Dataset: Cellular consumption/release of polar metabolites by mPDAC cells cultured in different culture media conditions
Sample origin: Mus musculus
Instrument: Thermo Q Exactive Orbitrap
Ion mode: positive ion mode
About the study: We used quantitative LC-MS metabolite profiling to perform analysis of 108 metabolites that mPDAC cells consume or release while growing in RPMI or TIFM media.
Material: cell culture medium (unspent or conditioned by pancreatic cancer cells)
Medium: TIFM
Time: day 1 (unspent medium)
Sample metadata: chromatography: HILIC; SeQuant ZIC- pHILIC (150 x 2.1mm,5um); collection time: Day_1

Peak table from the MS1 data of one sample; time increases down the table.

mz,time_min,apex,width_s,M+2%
334.997,1.82,4.5e5,6,-
767.654,1.82,4.2e5,18,-
668.639,1.82,4.2e5,14,-
91.297,1.82,4.1e5,13,-
684.204,1.82,4.1e5,7,-
672.542,1.82,3.3e5,9,-
75.607,1.82,3.2e5,11,-
85.261,1.82,2.5e5,8,-
621.312,1.84,9.9e5,15,-
672.669,1.84,9.6e5,13,-
91.521,1.84,9.1e5,15,-
548.303,1.84,8.9e5,14,-
587.545,1.84,7.7e5,20,-
75.608,1.84,7.7e5,12,-
832.242,1.84,7.4e5,16,-
828.669,1.84,7.4e5,20,-
458.422,1.84,7.0e5,14,-
688.609,1.84,7.0e5,14,-
818.582,1.84,6.8e5,6,-
758.569,1.84,6.3e5,15,-
629.555,1.84,6.0e5,8,-
76.395,1.84,5.7e5,28,-
486.421,1.84,5.4e5,7,-
190.050,1.84,5.0e5,26,-
923.729,1.84,5.0e5,17,-
216.328,1.84,4.3e5,21,-
753.786,1.84,4.2e5,7,-
646.662,1.84,3.9e5,14,-
893.692,1.84,3.9e5,25,-
908.259,1.84,3.8e5,22,-
87.298,1.84,3.6e5,15,-
82.626,1.84,3.6e5,19,-
75.719,1.84,3.3e5,9,-
92.304,1.84,3.0e5,8,-
630.567,1.84,2.8e5,11,-
88.855,1.84,2.5e5,5,-
119.963,1.84,2.5e5,16,-
82.647,1.84,2.5e5,8,-
192.274,1.84,2.4e5,6,-
786.601,1.86,9.6e5,19,-
